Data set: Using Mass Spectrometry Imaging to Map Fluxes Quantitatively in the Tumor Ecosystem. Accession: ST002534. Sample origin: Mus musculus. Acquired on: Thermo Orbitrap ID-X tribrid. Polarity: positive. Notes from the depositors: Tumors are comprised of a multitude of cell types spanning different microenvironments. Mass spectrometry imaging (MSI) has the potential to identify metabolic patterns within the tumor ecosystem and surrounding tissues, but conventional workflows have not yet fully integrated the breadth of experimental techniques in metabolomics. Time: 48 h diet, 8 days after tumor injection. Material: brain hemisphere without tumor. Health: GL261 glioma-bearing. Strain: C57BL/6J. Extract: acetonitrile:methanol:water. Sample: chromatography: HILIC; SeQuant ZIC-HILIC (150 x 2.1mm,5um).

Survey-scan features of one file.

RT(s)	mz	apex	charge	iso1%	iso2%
47	183.642	3.7e4	-	-	-
47	195.642	3.4e4	-	-	-
49	319.284	5.2e4	-	-	-
49	821.588	5.1e4	-	-	-
49	488.358	4.7e4	-	-	-
49	361.273	3.5e4	-	-	-
50	720.591	5.0e4	-	-	-
50	621.304	4.7e4	-	-	-
50	778.540	3.9e4	-	-	-
50	772.585	2.9e4	-	-	-
52	135.080	5.5e4	-	-	-
52	840.639	5.1e4	-	-	-
52	292.284	4.6e4	-	-	-
52	91.054	4.3e4	-	-	-
52	754.538	4.1e4	-	-	-
52	308.279	3.1e4	-	-	-
54	101.060	5.4e4	-	-	-
54	301.164	5.4e4	-	-	-
54	293.196	5.0e4	-	-	-
54	336.311	4.3e4	-	-	-
54	229.143	4.2e4	-	-	-
54	289.216	3.6e4	-	-	-
55	131.070	3.0e4	-	-	-
57	466.329	4.6e4	-	-	-
57	530.324	3.6e4	-	-	-
57	554.288	3.5e4	-	-	-
57	476.373	3.3e4	-	-	-
57	97.065	2.8e4	-	-	-
57	550.387	2.7e4	-	-	-
59	438.298	4.9e4	-	-	-
59	123.080	4.8e4	-	-	-
59	99.080	4.6e4	-	-	-
59	762.561	3.6e4	-	-	-
59	454.389	3.4e4	-	-	-
60	105.045	5.6e4	-	-	-
60	520.340	5.4e4	-	-	-
60	388.254	4.2e4	-	-	-
60	450.358	3.6e4	-	-	-
62	103.075	2.7e4	-	-	-
62	138.091	2.2e4	-	-	-
64	114.066	5.0e4	-	-	-
64	133.085	3.4e4	-	-	-
64	111.044	2.9e4	-	-	-
64	203.085	1.9e4	-	-	-
64	84.511	1.6e4	-	-	-
64	87.044	1.4e4	-	-	-
64	84.622	9.7e3	-	-	-
66	146.979	4.4e4	-	-	-
66	298.097	3.5e4	-	-	-
66	217.107	3.3e4	-	-	-
66	116.070	3.0e4	-	-	-
66	95.060	1.6e4	-	-	-
66	86.096	1.5e4	-	-	-
66	93.045	1.3e4	-	-	-
67	139.050	4.4e4	-	-	-
67	118.123	4.0e4	-	-	-
67	136.062	3.5e4	-	-	-
67	130.159	2.4e4	-	-	-
67	90.091	2.0e4	-	-	-
67	104.070	1.8e4	-	-	-
69	102.128	5.2e4	-	-	-
69	813.549	2.1e4	-	-	-
69	112.050	2.1e4	-	-	-
69	762.526	1.1e4	-	-	-
69	884.544	1.1e4	-	-	-
69	125.059	9.6e3	-	-	-
71	812.656	2.5e4	-	-	-
71	813.684	1.2e4	-	-	-
71	789.547	8.9e3	-	-	-
71	81.289	6.4e3	-	-	-
73	136.062	3.2e4	-	-	-
73	185.128	2.2e4	-	-	-
73	841.578	1.3e4	-	-	-
73	158.154	1.2e4	-	-	-
73	121.086	1.1e4	-	-	-
73	153.066	1.0e4	-	-	-
73	703.547	8.6e3	-	-	-
75	839.562	2.9e4	-	-	-
75	88.112	1.9e4	-	-	-
75	119.060	1.5e4	-	-	-
75	757.556	1.4e4	-	-	-
75	241.154	9.7e3	-	-	-
75	163.133	8.7e3	-	-	-
75	183.642	5.3e3	-	-	-
77	123.053	2.7e4	-	-	-
77	130.159	2.1e4	-	-	-
77	96.044	1.9e4	-	-	-
77	124.052	1.7e4	-	-	-
77	158.154	1.1e4	-	-	-
77	781.594	8.9e3	-	-	-
77	88.076	6.9e3	-	-	-
79	124.057	5.3e4	-	-	-
79	734.550	5.0e4	-	-	-
79	116.143	1.6e4	-	-	-
79	130.086	1.1e4	-	-	-
81	194.084	3.0e4	-	-	-
81	133.063	1.0e4	-	-	-
81	80.045	9.1e3	-	-	-
81	218.139	8.2e3	-	-	-
82	202.180	1.6e4	-	-	-
